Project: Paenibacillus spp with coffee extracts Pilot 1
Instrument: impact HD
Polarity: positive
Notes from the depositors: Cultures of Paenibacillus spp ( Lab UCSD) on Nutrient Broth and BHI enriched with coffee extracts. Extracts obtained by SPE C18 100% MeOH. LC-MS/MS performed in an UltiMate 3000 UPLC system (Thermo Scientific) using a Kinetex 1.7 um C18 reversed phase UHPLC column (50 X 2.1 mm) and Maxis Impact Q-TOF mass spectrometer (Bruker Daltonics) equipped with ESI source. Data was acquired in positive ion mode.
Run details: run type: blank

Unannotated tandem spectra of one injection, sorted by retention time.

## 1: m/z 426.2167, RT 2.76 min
156.055/999, 110.044/858, 235.102/592, 217.117/323, 155.059/318, 231.111/312, 337.211/290, 70.032/284, 129.077/263, 253.116/261, 211.103/247, 228.131/216, 207.105/210, 84.050/200, 365.198/186, 120.054/182, 345.125/166, 244.149/155, 286.149/142, 136.052/141, 252.122/138, 183.130/135, 426.221/116, 84.012/111, 229.139/107, 232.104/107, 184.136/104, 348.165/103, 197.107/95, 201.105/92, 86.065/91, 195.065/90, 266.146/90, 236.106/90, 217.091/84, 226.103/81

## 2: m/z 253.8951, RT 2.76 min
110.044/999, 84.050/345, 156.054/272, 70.032/212, 231.109/187, 129.076/137, 98.945/122, 116.958/119, 150.946/116, 173.965/99, 155.951/95, 95.031/90, 197.110/90, 132.935/87, 176.097/84, 112.059/74, 195.070/72, 120.051/70, 162.081/67, 195.096/62, 111.047/60, 85.053/50, 138.043/46, 93.015/44, 249.120/44, 157.055/39, 192.091/38, 134.971/37, 203.109/37, 235.101/35, 189.994/35, 166.037/34, 191.952/33, 191.002/33, 174.949/33, 167.949/29

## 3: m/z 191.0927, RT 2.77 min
138.042/999, 110.044/380, 98.947/160, 130.976/107, 123.018/77, 132.931/63, 156.055/63, 148.988/60, 70.031/57, 169.077/42, 116.957/40, 166.999/36, 93.015/36, 125.046/30

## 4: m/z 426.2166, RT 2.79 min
156.055/999, 110.044/861, 235.103/488, 253.114/346, 155.059/293, 183.130/267, 228.130/260, 207.107/256, 217.116/227, 231.107/215, 70.031/215, 129.077/209, 120.056/206, 244.150/199, 84.049/180, 286.152/176, 365.199/170, 211.102/168, 136.053/156, 98.946/110, 337.207/108, 426.217/106, 345.128/105, 236.097/104, 130.062/102, 171.054/102, 420.224/95, 195.066/92, 354.160/92, 169.079/90, 197.111/89, 185.082/86, 201.104/79, 229.135/79, 127.060/77, 338.206/76

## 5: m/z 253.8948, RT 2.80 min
110.044/999, 156.053/414, 84.050/286, 70.032/221, 231.108/132, 98.947/126, 195.069/98, 132.933/98, 176.096/97, 155.953/86, 129.076/80, 197.109/79, 83.028/77, 173.963/73, 111.045/63, 150.946/59, 93.014/54, 112.058/51, 116.959/49, 157.055/43, 95.032/41, 85.053/40, 235.103/35, 111.958/34, 162.079/32, 130.974/29, 183.128/28, 203.112/28, 204.097/25, 101.079/23, 115.060/22, 208.947/22

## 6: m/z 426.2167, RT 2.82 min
110.044/999, 235.104/718, 156.054/645, 231.109/465, 207.105/453, 228.128/379, 253.114/358, 365.194/310, 70.032/266, 211.102/265, 286.151/216, 129.077/212, 120.055/184, 136.051/173, 86.065/160, 84.049/149, 211.128/143, 337.199/125, 354.158/120, 345.120/117, 426.218/109, 212.105/108, 130.976/103, 266.151/100, 183.128/93, 232.109/91, 348.172/84, 267.110/83, 83.028/78, 168.092/76, 270.145/74, 98.946/73, 101.078/71, 155.062/71, 115.059/70, 137.055/69

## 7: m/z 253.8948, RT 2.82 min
110.043/999, 156.054/387, 84.050/288, 98.948/149, 70.031/149, 176.096/144, 129.077/127, 197.109/116, 231.109/109, 195.068/103, 173.963/83, 93.016/80, 116.960/80, 232.112/71, 249.119/71, 83.028/70, 155.952/68, 150.947/60, 130.975/57, 112.061/55, 235.100/54, 132.932/54, 134.970/48, 148.062/45, 162.079/44, 71.034/43, 138.043/42, 111.047/41, 153.019/41, 86.065/41, 166.039/41, 221.124/41, 129.971/36, 195.097/35, 183.131/35, 148.988/33

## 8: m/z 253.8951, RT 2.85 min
110.044/999, 156.055/439, 84.049/331, 70.032/273, 231.109/246, 98.946/158, 132.932/150, 129.078/139, 197.109/137, 111.045/117, 150.946/105, 227.021/95, 230.990/85, 116.960/83, 83.027/81, 195.094/76, 155.950/76, 93.015/75, 134.972/72, 183.131/69, 176.097/66, 235.105/62, 157.058/60, 221.122/56, 212.982/52, 86.066/51, 249.119/47, 195.069/43, 238.149/43, 167.100/42, 191.950/41, 148.992/40, 95.032/39, 103.026/38, 112.058/38, 120.053/38

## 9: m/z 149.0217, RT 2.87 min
132.988/999, 114.978/397, 74.993/286, 93.008/172

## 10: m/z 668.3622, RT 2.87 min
229.138/999, 212.085/555, 440.246/429, 167.060/110, 230.146/105, 129.078/99, 309.133/98, 110.043/94, 70.032/94, 184.090/90, 195.056/89, 441.250/88, 213.089/87, 155.058/82, 244.114/76, 326.161/72, 343.191/57, 84.049/57, 156.056/56, 229.103/56, 427.244/55, 127.062/52, 264.124/52, 327.114/45, 189.067/41, 525.259/41, 136.051/40, 319.037/40, 168.066/39, 423.215/36, 622.039/36, 84.014/35, 245.118/35, 547.267/35, 185.081/34, 115.058/33

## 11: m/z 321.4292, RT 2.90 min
110.044/999, 231.107/571, 84.050/309, 70.032/181, 129.077/179, 130.025/171, 249.121/152, 120.054/136, 84.014/117, 183.128/116, 86.066/114, 241.006/107, 98.946/105, 155.069/91, 156.054/88, 197.145/81, 215.003/77, 152.120/76, 253.147/75, 101.042/72, 232.115/71, 235.104/70, 196.990/70, 266.111/68, 221.126/66, 176.094/60, 169.074/58, 138.042/57, 277.063/53, 260.095/51, 277.129/49, 111.049/47, 83.027/46, 148.989/46, 167.072/46, 305.122/44

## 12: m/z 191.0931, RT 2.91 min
138.042/999, 110.044/613, 169.013/220, 151.001/151, 130.976/151, 167.035/131, 149.023/114, 70.032/103, 98.946/93, 84.049/70, 132.992/68, 123.017/61, 148.988/61, 83.028/56, 95.031/51, 156.055/51, 112.966/45, 116.957/45, 100.962/44, 109.011/44, 155.056/41, 146.037/40, 170.014/36

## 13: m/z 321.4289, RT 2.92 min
110.043/999, 231.109/791, 84.050/323, 129.076/224, 70.032/194, 249.120/183, 86.066/138, 183.131/136, 162.079/135, 130.024/124, 166.039/118, 261.089/104, 111.046/88, 152.121/88, 159.069/85, 219.071/84, 178.982/81, 169.038/80, 155.065/77, 98.944/76, 84.012/76, 232.109/76, 156.055/75, 120.053/74, 215.004/73, 301.034/68, 238.155/67, 266.109/66, 130.978/65, 195.069/64, 101.042/62, 254.148/61, 197.145/58, 221.123/58, 176.097/57, 201.063/56

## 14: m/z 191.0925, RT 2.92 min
138.042/999, 110.044/472, 169.014/195, 98.946/132, 130.977/119, 149.022/97, 167.031/84, 116.957/76, 123.017/62, 132.933/56, 148.989/52, 84.048/47, 150.999/47, 93.014/46, 70.031/44, 83.029/40, 132.989/37, 108.017/35

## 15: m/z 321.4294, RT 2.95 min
110.043/999, 231.108/717, 84.049/315, 129.076/220, 84.013/187, 70.031/163, 183.129/113, 130.025/105, 155.062/104, 86.065/103, 249.119/101, 156.052/89, 176.097/88, 120.056/84, 196.995/80, 221.121/77, 111.046/77, 235.103/71, 263.105/70, 138.043/66, 215.005/65, 232.117/64, 166.038/62, 178.112/61, 101.042/61, 178.980/60, 195.071/59, 244.107/54, 112.059/52, 152.120/52, 93.014/48, 115.059/48, 266.151/46, 83.032/44, 277.066/44, 141.079/44

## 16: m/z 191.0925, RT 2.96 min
138.042/999, 110.043/572, 98.946/113, 148.987/104, 83.028/77, 169.013/69, 84.049/69, 156.053/68, 123.017/63, 151.002/57, 130.975/52, 111.029/40, 93.014/36, 132.988/35, 167.006/33, 112.966/32, 69.010/31, 100.961/30

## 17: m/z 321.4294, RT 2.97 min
110.044/999, 231.107/623, 84.049/309, 70.032/206, 129.078/177, 120.054/166, 84.012/162, 183.131/162, 86.066/138, 235.105/119, 155.069/115, 176.098/106, 249.122/103, 152.120/96, 156.056/82, 111.047/76, 166.038/72, 260.100/64, 130.025/61, 169.076/59, 215.005/57, 112.058/54, 113.045/52, 101.043/49, 241.011/48, 232.110/47, 305.129/46, 95.032/45, 130.977/45, 83.029/44, 301.037/43, 248.099/42, 98.945/42, 211.130/42, 104.963/41, 123.066/41

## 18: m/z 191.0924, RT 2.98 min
138.041/999, 110.044/498, 130.975/94, 83.030/75, 148.989/60, 156.054/59, 84.050/56, 123.015/56, 98.947/49, 169.013/46, 134.974/46, 70.032/40, 109.011/40, 167.003/39, 93.016/37, 116.961/35, 112.961/35, 98.033/30

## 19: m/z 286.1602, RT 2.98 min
110.043/999, 211.101/450, 156.054/340, 235.103/228, 70.032/151, 162.081/110, 228.129/105, 207.106/81, 185.083/75, 111.047/73, 93.016/72, 217.092/65, 166.039/58, 231.108/57, 169.076/56, 115.058/56, 112.059/54, 152.047/54, 253.114/47, 176.098/45, 83.030/42, 95.031/41, 212.105/40, 84.049/40, 129.078/39, 194.073/37, 138.042/33, 141.077/31, 195.068/29, 125.047/26, 266.156/25, 140.058/24, 232.109/24, 143.057/22, 122.045/22, 174.082/22

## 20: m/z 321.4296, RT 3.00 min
110.044/999, 231.108/585, 84.049/281, 70.031/188, 84.013/183, 86.064/159, 129.077/150, 130.025/131, 183.129/113, 235.102/107, 136.053/99, 249.120/83, 176.096/83, 215.008/83, 155.068/79, 120.053/75, 156.056/75, 196.994/70, 111.045/62, 266.112/60, 211.126/58, 221.124/57, 266.142/56, 195.070/55, 249.086/51, 166.042/51, 159.070/49, 112.058/49, 175.097/49, 178.980/46, 227.086/46, 157.084/45, 160.967/45, 295.173/45, 130.977/43, 178.110/43

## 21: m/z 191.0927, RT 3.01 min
138.042/999, 110.044/482, 130.976/155, 98.947/139, 156.054/73, 83.030/71, 84.049/66, 109.010/59, 123.015/58, 148.986/50, 167.000/48, 86.946/40, 84.036/39, 132.934/38, 70.033/38, 135.063/34, 125.045/31, 116.957/30, 93.014/30

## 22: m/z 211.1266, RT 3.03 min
110.044/999, 70.032/556, 154.051/500, 138.103/497, 98.031/422, 211.126/401, 114.064/227, 83.029/188, 93.015/183, 183.130/172, 153.043/133, 86.066/119, 156.052/112, 72.011/72, 84.048/65, 127.063/63, 95.031/61, 162.078/56, 194.099/53, 82.020/50, 185.083/48, 132.933/45, 125.046/42, 81.013/41, 155.130/40, 155.058/39, 138.042/37, 166.098/36, 134.034/35, 111.045/34, 120.028/33, 126.053/33, 97.037/28, 139.106/28, 112.059/26, 94.020/25

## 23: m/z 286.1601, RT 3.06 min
110.044/999, 211.101/378, 156.054/342, 235.103/172, 70.032/116, 228.129/114, 152.047/94, 169.076/88, 162.080/74, 231.107/72, 217.091/70, 129.077/69, 185.083/67, 115.060/60, 93.015/58, 166.039/57, 84.049/50, 194.073/49, 111.046/47, 83.029/47, 112.060/46, 207.106/46, 141.077/45, 138.041/44, 253.115/44, 95.031/39, 212.102/33, 236.106/28, 174.083/26, 157.056/25, 98.946/25, 249.125/24, 163.085/23, 189.092/22, 195.070/20, 232.109/20

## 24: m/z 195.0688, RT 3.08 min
138.042/999, 110.043/297, 195.068/235, 123.017/164, 83.029/95, 109.012/45, 154.050/41, 139.045/36, 70.031/34, 132.933/33, 98.030/30, 150.945/26

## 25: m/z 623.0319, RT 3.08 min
540.003/999, 623.031/798, 477.984/379, 558.014/303, 393.963/224, 475.989/223, 455.983/208, 413.970/139, 415.966/131, 331.944/129, 351.951/95, 541.004/91, 457.978/73, 289.931/61, 353.947/50, 290.915/45, 373.957/45, 291.926/43, 269.924/42, 125.966/40, 287.935/39, 395.959/39, 329.949/36

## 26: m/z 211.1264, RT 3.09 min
110.044/999, 154.052/707, 70.032/585, 138.104/562, 98.030/526, 211.127/472, 183.128/404, 83.029/234, 93.016/231, 114.065/227, 86.065/147, 95.031/102, 127.061/100, 84.049/90, 81.013/87, 156.054/87, 155.134/84, 125.045/73, 162.080/73, 152.047/67, 134.034/66, 111.046/62, 194.099/55, 72.011/45, 137.046/43, 169.077/43, 120.030/41, 130.979/41, 82.023/40, 153.040/39, 140.118/35, 123.061/31

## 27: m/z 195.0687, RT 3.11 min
138.042/999, 110.044/292, 195.068/263, 123.017/176, 83.029/95, 139.044/51, 109.012/50, 154.051/40, 70.032/37, 132.933/31, 98.031/22, 81.013/22

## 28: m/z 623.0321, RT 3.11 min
540.004/999, 623.031/829, 477.985/382, 558.015/339, 393.964/231, 475.989/227, 455.982/200, 413.970/143, 415.966/140, 331.944/120, 351.952/93, 541.007/82, 289.930/66, 457.978/54, 353.948/51, 269.923/49, 290.914/47, 373.956/47, 395.961/45, 309.941/41, 478.982/40, 329.949/40, 333.940/38, 311.937/37

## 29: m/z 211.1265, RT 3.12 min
110.044/999, 154.051/567, 70.032/540, 211.126/521, 138.104/447, 98.031/425, 114.064/363, 183.129/295, 93.014/205, 86.066/188, 156.054/171, 155.130/170, 153.044/131, 111.046/123, 95.031/102, 155.058/98, 83.029/95, 194.099/91, 112.057/82, 72.013/82, 162.080/73, 207.106/69, 127.066/60, 157.055/55, 185.080/54, 113.043/54, 150.947/53, 166.096/53, 174.080/47, 152.047/46, 169.083/45, 71.035/40, 115.059/39, 84.050/38, 109.048/38, 138.041/38

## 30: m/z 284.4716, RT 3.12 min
110.044/999, 211.101/541, 156.054/410, 235.102/265, 228.128/120, 70.032/104, 207.106/103, 169.078/99, 217.091/84, 166.039/81, 162.081/76, 231.108/64, 152.049/63, 185.084/62, 253.114/61, 115.059/61, 93.015/60, 111.047/57, 138.041/46, 112.059/45, 212.103/44, 236.103/42, 83.029/42, 95.030/38, 157.058/38, 84.049/37, 249.129/35, 194.074/35, 266.158/33, 141.079/31, 189.095/29, 254.118/29, 136.060/29, 176.097/26, 155.067/23, 143.056/23

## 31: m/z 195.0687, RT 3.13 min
138.042/999, 110.044/298, 195.069/230, 123.017/156, 83.029/90, 154.050/39, 109.012/39, 139.045/38, 98.031/33, 70.031/30, 150.945/24, 132.934/23

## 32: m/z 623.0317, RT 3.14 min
540.004/999, 623.032/790, 477.985/385, 558.015/342, 393.964/235, 475.990/225, 455.983/192, 413.970/149, 415.966/148, 331.944/122, 541.008/102, 351.951/94, 289.930/86, 457.978/62, 373.956/54, 395.961/48, 291.926/48, 333.940/46, 269.923/46, 353.947/46, 290.916/46, 287.936/43, 311.937/42, 478.981/39, 352.936/36, 559.016/35

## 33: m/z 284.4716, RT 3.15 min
110.044/999, 156.054/475, 211.101/431, 235.103/329, 228.128/140, 70.032/120, 162.081/101, 169.077/89, 185.084/88, 111.046/86, 152.048/76, 207.106/75, 253.114/75, 166.039/72, 212.104/58, 231.109/55, 112.060/51, 93.015/49, 115.059/47, 217.091/47, 84.050/42, 138.043/41, 157.058/40, 266.158/38, 95.030/34, 129.077/32, 83.029/32, 249.133/30, 120.053/29, 163.084/28, 194.071/27, 236.105/26, 140.057/25, 136.061/24, 208.109/24, 232.110/23

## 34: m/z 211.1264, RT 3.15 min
110.044/999, 154.051/513, 70.032/502, 138.103/479, 211.126/440, 98.030/371, 114.064/280, 83.029/223, 93.014/183, 183.129/173, 162.081/144, 156.054/141, 155.132/135, 153.043/132, 86.067/129, 111.045/92, 152.047/72, 112.059/72, 95.031/67, 127.061/61, 155.055/53, 132.932/50, 166.098/42, 137.046/41, 109.051/40, 157.054/40, 160.006/38, 81.013/38, 126.051/36, 68.016/36, 139.107/36, 72.010/35, 84.050/35, 98.945/33, 120.031/32, 169.076/32

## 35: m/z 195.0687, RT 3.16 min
138.042/999, 110.043/306, 195.068/237, 123.016/180, 83.029/107, 109.012/56, 139.044/39, 154.050/36, 70.032/33, 98.031/29, 132.933/29, 124.086/27, 111.027/22, 150.946/21

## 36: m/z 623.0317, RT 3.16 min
540.004/999, 623.031/783, 477.986/381, 558.015/318, 393.963/225, 475.990/218, 455.982/187, 413.970/148, 415.966/137, 331.944/130, 351.951/88, 541.005/87, 289.931/76, 457.978/62, 269.923/53, 287.935/47, 373.956/47, 353.947/47, 333.939/43, 478.981/40, 329.949/39, 290.915/38, 395.961/37, 247.918/35, 291.927/35

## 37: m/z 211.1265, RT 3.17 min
110.044/999, 70.031/501, 154.051/493, 138.103/393, 98.031/347, 211.126/287, 114.064/248, 93.015/217, 83.029/210, 183.129/198, 156.054/93, 155.131/73, 162.081/73, 86.065/72, 166.104/72, 95.029/70, 152.047/64, 72.011/63, 127.060/59, 153.044/56, 81.014/55, 137.046/45, 155.057/43, 82.020/42, 99.061/38, 138.040/36, 111.999/35, 108.051/35, 163.076/34, 136.025/32, 185.082/32, 207.107/32, 72.048/31, 135.067/31, 209.114/30, 122.044/29

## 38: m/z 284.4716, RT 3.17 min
110.044/999, 211.101/497, 156.055/390, 235.103/323, 70.032/138, 228.130/137, 169.075/97, 253.114/94, 185.085/86, 207.105/86, 231.109/83, 162.079/78, 217.091/76, 152.047/74, 112.058/70, 138.042/66, 212.105/66, 93.015/60, 111.046/58, 166.040/57, 115.059/45, 236.105/42, 191.109/39, 157.057/39, 83.028/37, 167.070/33, 95.031/32, 129.077/32, 194.074/32, 98.946/30, 176.096/29, 266.157/27, 125.045/24, 249.131/23, 84.050/23, 130.026/22

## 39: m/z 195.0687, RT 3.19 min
138.042/999, 110.043/318, 195.068/246, 123.017/149, 83.029/95, 154.051/48, 139.045/42, 109.012/34, 70.031/28, 150.944/27, 98.031/25, 69.011/23, 132.934/20

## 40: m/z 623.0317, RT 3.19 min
540.004/999, 623.031/818, 477.985/373, 558.015/327, 393.963/254, 475.990/241, 455.982/210, 413.971/139, 415.965/134, 331.943/129, 351.951/95, 541.007/91, 289.931/69, 457.978/68, 353.946/51, 287.936/46, 395.958/45, 373.958/45, 269.924/44, 291.928/44, 290.916/41, 333.939/38, 329.948/37, 391.968/36
